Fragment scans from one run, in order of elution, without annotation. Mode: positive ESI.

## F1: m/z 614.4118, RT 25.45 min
173.0918/100%,
128.0653/89%,
257.1079/58%,
132.0779/51%,
193.0972/47%,
191.1026/42%,
195.1141/37%,
332.1295/32%,
201.0795/32%,
125.0909/30%

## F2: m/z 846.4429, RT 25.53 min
119.0852/100%,
135.0810/71%,
107.0828/12%,
91.0502/6%,
133.0609/6%,
85.0255/4%,
171.1164/4%,
102.0474/3%

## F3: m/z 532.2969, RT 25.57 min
119.0853/100%,
120.0877/21%,
91.0548/14%,
133.0645/11%,
69.0331/5%,
81.0340/4%,
135.0814/4%

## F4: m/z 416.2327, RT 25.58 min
119.0855/100%,
120.0887/36%,
135.0798/20%,
107.0859/19%,
136.0821/11%,
69.0322/11%,
108.0884/7%,
129.0568/5%,
83.0490/5%,
91.0530/5%

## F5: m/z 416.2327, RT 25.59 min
119.0853/100%,
135.0784/27%,
107.0853/22%,
120.0867/20%,
108.0873/10%,
57.0339/6%,
91.0535/6%,
136.0798/5%,
69.0323/5%,
111.0428/3%

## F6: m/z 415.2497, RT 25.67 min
119.0852/100%,
135.0776/18%,
107.0838/11%,
69.0342/9%,
81.0322/6%

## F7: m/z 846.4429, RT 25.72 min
119.0850/100%,
135.0784/45%,
107.0832/15%,
69.0334/14%,
91.0400/12%,
147.0627/6%,
129.0541/5%

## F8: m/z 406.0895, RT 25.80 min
218.0226/100%,
218.0718/51%,
190.0343/39%,
130.0314/17%,
219.0208/13%,
221.1653/9%,
157.0388/8%,
236.0372/4%,
58.9926/4%

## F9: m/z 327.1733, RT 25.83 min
121.0629/100%,
105.0699/93%,
107.0485/53%,
205.1067/27%,
91.0512/27%,
117.0677/23%,
197.0598/19%,
235.1011/14%,
57.0693/10%,
223.1133/9%

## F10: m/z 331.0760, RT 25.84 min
331.0750/100%,
130.0845/68%,
166.0571/36%,
195.0697/28%,
95.0854/26%,
270.1213/23%,
182.0213/23%,
289.0414/20%,
136.0294/19%,
170.0630/19%

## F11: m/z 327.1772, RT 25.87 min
121.0620/100%,
107.0463/48%,
58.0716/31%,
205.1012/28%,
105.0686/27%,
91.0492/18%,
125.1285/13%,
79.0527/11%,
83.0873/6%,
266.1102/6%

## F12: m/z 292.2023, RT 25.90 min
114.0382/100%,
194.0618/74%,
100.0204/49%,
177.0345/21%,
72.0819/18%,
59.0349/16%,
159.0892/15%,
180.1100/15%,
110.0916/15%,
174.0372/14%

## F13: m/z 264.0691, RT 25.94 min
204.0479/100%,
85.0109/51%,
223.1112/48%,
105.0662/29%,
81.0681/22%,
85.0617/21%,
168.0630/19%,
171.0391/10%,
168.1935/8%

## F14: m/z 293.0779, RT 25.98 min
100.0213/100%,
114.0372/51%,
61.0119/21%,
137.0039/19%,
204.0432/19%,
194.0595/17%,
178.0336/17%,
205.0676/13%,
141.0707/12%,
174.0352/9%

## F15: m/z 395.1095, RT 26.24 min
147.0441/100%,
218.0261/99%,
91.0204/96%,
87.0266/93%,
74.9922/58%,
151.1449/24%,
63.0249/23%,
347.0919/16%,
349.0915/14%,
190.0353/9%

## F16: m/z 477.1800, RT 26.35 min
337.0248/100%,
393.0751/31%,
163.0174/28%,
120.0871/26%,
260.9911/21%,
83.0487/18%,
55.0540/12%,
175.0095/12%,
175.1144/8%,
340.0424/6%

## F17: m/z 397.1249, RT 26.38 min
192.0496/100%,
91.0195/50%,
74.9908/26%,
147.0371/24%,
158.0798/14%,
59.0129/12%,
265.0894/9%,
73.0092/8%,
155.0143/6%

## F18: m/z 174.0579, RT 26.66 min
174.0564/100%,
146.0614/13%,
115.0460/12%,
101.0076/8%,
128.0668/6%,
89.0534/5%,
114.0349/2%,
114.1521/1%,
146.8597/1%

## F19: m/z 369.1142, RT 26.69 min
176.0537/100%,
174.0581/96%,
175.0598/29%,
204.0466/24%,
214.0878/13%,
85.0078/8%,
205.0507/6%,
215.0823/5%,
206.0483/5%,
148.0535/5%

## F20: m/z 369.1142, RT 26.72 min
174.0582/100%,
176.0553/85%,
175.0650/41%,
206.0491/25%,
204.0533/13%,
194.0612/11%,
216.0784/11%,
115.0414/10%,
214.0960/10%,
205.0486/9%

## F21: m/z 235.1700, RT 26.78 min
235.1723/100%,
57.0701/55%,
179.1070/44%,
109.0711/5%,
177.1164/2%

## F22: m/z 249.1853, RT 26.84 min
193.1190/100%,
135.0795/26%,
58.0734/12%,
139.9110/11%,
137.0587/10%,
196.1330/9%

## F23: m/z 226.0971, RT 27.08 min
226.0940/100%,
120.0546/87%,
79.0522/64%,
183.0635/49%,
107.0816/36%,
107.0473/17%,
73.0268/15%,
181.0879/9%,
99.0817/5%,
95.0839/4%

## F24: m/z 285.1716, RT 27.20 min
121.0121/100%,
95.0823/26%,
212.0333/10%,
70.0641/7%,
83.0932/4%

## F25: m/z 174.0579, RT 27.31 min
174.0585/100%,
146.0640/15%,
115.0455/15%,
114.0371/14%,
101.0047/10%,
116.0483/5%,
146.9888/4%

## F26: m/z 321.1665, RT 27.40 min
57.0704/100%,
156.1333/33%,
72.0444/29%,
100.0730/8%

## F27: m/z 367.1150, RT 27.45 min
174.0586/100%,
204.0458/33%,
114.0353/12%,
130.0886/11%,
188.0690/7%,
116.0500/6%,
194.0643/6%,
175.1680/5%,
229.2270/5%,
128.0484/4%

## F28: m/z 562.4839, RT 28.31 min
258.2052/100%,
191.1750/62%,
562.4828/50%,
352.2942/37%,
93.0648/36%,
95.0814/33%,
544.4662/26%,
97.1037/23%,
526.4540/18%,
279.2337/15%

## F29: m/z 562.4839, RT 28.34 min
191.1715/100%,
56.0496/53%,
243.2074/48%,
95.0790/36%,
137.1312/32%,
135.1149/31%,
320.2651/27%,
562.4814/26%,
544.4536/22%,
341.1772/22%

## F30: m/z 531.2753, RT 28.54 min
119.0847/100%,
133.0642/23%,
156.0870/12%,
91.0485/9%,
129.0486/9%,
171.1139/6%,
157.0909/6%,
83.0426/5%,
69.0342/5%

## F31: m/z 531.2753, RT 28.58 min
119.0856/100%,
133.0614/15%,
157.0964/11%,
85.0280/7%,
53.0394/6%,
83.0487/6%,
103.0550/5%,
104.0592/3%

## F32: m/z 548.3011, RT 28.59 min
119.0857/100%,
263.1240/13%,
133.0632/11%,
104.0638/9%,
111.0435/7%,
133.0936/6%,
197.1293/5%,
89.0611/5%,
109.1001/4%,
85.0256/4%

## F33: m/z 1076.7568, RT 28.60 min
546.4788/100%,
528.4830/52%,
137.1211/15%,
423.4011/10%,
322.2638/8%,
492.4562/6%,
530.2086/5%,
109.0979/5%,
318.2841/4%

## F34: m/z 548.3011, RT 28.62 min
119.0841/100%,
83.0490/21%,
133.0654/20%,
157.0964/16%,
55.0533/14%,
529.4769/13%,
81.0342/13%,
129.0541/10%,
263.1298/10%,
135.0769/9%

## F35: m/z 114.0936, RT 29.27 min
114.0915/100%,
69.0704/13%,
79.0522/8%,
58.0281/6%

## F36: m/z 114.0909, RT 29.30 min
114.0902/100%,
99.0656/18%,
83.0478/6%,
104.8113/2%

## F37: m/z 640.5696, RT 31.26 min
115.0833/100%,
383.3227/37%,
116.0764/28%,
371.3146/17%,
283.3104/6%,
388.8643/4%

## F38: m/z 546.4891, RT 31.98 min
510.4874/100%,
304.2732/22%,
79.0533/8%,
392.3559/6%

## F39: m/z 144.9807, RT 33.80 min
62.9292/100%,
103.9562/83%,
121.3947/9%,
104.5287/7%,
103.8704/4%

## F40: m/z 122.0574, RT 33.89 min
101.0622/100%,
80.0454/18%

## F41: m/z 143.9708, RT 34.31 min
84.9594/100%,
126.0579/12%,
98.9595/11%,
73.0300/11%

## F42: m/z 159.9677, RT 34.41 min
97.9684/100%,
56.9411/21%,
100.9337/11%,
55.9483/8%,
57.0662/7%,
86.9316/6%

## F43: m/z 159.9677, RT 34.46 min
97.9693/100%,
56.9420/31%,
100.9293/11%,
70.9542/4%

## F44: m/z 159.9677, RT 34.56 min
97.9687/100%,
56.9403/32%,
100.9300/10%,
57.9359/7%,
96.9334/4%,
115.9768/4%,
96.9706/4%

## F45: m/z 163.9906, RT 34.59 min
122.9634/100%,
117.9365/52%,
56.7000/11%,
149.6035/5%

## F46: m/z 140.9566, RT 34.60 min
100.0755/100%,
72.9367/28%,
67.0543/11%,
99.9632/10%,
122.9668/10%,
113.9636/9%,
66.9648/5%,
108.9592/3%

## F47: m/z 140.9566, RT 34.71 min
72.9371/100%,
100.0752/70%,
81.9365/25%,
100.9291/16%,
55.9308/14%,
67.9317/12%

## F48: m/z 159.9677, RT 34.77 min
97.9685/100%,
100.9316/22%,
56.9427/12%,
108.9589/4%

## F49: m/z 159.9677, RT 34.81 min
97.9678/100%,
56.9432/59%,
113.9650/20%,
100.9298/18%,
72.9376/9%,
96.9389/7%,
51.9358/6%,
98.9611/5%

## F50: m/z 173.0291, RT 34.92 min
90.9744/100%,
132.0005/44%,
88.0149/40%,
109.0993/11%,
98.0762/8%,
69.9487/7%,
131.9250/6%

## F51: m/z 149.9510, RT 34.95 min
88.0137/100%,
90.9370/56%,
105.9542/46%,
113.9639/44%,
105.0611/38%,
90.9708/23%,
102.9479/22%,
130.9399/22%,
80.9891/17%,
105.9984/5%

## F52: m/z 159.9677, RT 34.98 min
97.9683/100%,
56.9420/57%,
100.9310/38%,
118.9393/7%

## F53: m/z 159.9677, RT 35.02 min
97.9662/100%,
56.9409/27%,
100.9321/24%,
115.0524/7%,
98.0904/5%

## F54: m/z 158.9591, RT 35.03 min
98.9600/100%,
55.9358/85%,
113.9616/31%,
95.9754/16%

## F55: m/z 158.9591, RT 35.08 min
67.9315/100%,
113.9573/78%,
140.9629/38%,
117.9346/33%,
117.9718/29%,
95.0844/18%,
72.9368/13%,
112.9537/9%,
96.9661/4%

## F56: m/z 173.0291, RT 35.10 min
88.0130/100%,
132.0064/49%,
92.9597/11%

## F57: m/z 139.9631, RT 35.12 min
97.0648/100%,
72.9371/46%,
121.0329/23%

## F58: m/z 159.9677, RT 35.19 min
97.9681/100%,
56.9413/40%,
100.9318/13%,
96.9694/7%,
108.9641/7%,
118.9384/7%

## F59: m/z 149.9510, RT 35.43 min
88.0116/100%,
105.9602/48%,
131.9233/32%,
90.9763/24%,
90.9021/20%,
131.9977/16%,
132.8443/7%

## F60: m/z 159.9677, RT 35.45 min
97.9682/100%,
100.9301/23%,
56.9398/15%,
67.0540/5%

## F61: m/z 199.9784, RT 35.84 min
69.0682/100%,
97.0575/24%,
112.9481/17%

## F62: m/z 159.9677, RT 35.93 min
97.9704/100%,
100.9343/51%,
56.9406/15%,
136.7693/4%

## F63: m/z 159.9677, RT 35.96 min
97.9673/100%,
100.9315/41%,
72.9355/18%,
67.9348/11%,
56.9409/8%,
95.0466/6%

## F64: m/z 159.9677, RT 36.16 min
97.9689/100%,
56.9431/28%,
100.9342/19%,
141.9508/9%,
67.0532/7%,
116.9720/4%

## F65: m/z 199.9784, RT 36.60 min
112.9570/100%,
181.9872/73%,
140.9573/33%,
116.9786/32%,
95.9655/6%

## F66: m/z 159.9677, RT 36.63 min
97.9687/100%,
100.9337/24%,
56.9425/21%,
112.9557/4%

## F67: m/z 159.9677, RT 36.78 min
97.9690/100%,
56.9427/24%,
72.9350/22%

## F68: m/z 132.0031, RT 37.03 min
72.9377/100%,
88.0108/19%,
114.0487/17%,
71.9243/11%,
90.8998/10%

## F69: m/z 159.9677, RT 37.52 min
97.9694/100%,
56.9409/22%,
100.9296/12%,
55.9324/8%

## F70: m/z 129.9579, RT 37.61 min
88.9791/100%,
81.9388/31%,
55.0523/28%,
88.9337/26%,
89.0161/12%

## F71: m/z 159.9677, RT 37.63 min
97.9677/100%,
56.9426/23%,
89.0544/14%,
118.9332/11%,
96.9453/5%,
72.9828/4%,
141.9575/3%

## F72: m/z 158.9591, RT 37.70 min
140.0727/100%,
113.9611/38%,
97.9639/28%,
90.7247/7%

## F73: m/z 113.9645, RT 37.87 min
72.9362/100%,
71.9284/26%,
97.0608/20%

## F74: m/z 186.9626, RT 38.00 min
169.1219/100%,
99.0157/55%,
55.9361/24%,
95.0853/18%,
101.9413/16%,
57.0708/5%

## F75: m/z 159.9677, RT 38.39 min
97.9709/100%,
56.9421/73%,
100.9308/13%,
67.9328/13%

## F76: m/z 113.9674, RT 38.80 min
72.9351/100%,
67.0541/15%,
73.1931/6%,
79.2589/6%,
96.2654/6%

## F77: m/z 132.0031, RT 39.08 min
72.9398/100%,
90.9032/54%,
90.9780/27%,
80.9926/21%

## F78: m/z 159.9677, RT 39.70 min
97.9680/100%,
56.9431/11%,
113.9617/11%,
141.9556/6%,
55.9326/5%,
100.9331/5%

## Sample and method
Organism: Streptomyces sp.
Mass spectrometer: 6530A Q-TOF LC/MS
Study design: Extracts of environmental Streptomyces and Nocardia actinobacterial isolates from Mexico were profiled by LC-MS/MS for natural products discovery. The design is a survey of isolates without treatment groups.
Latitude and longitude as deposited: 18.06 N, 89.48 W
Project: Mexican Actinobacterial Isolates
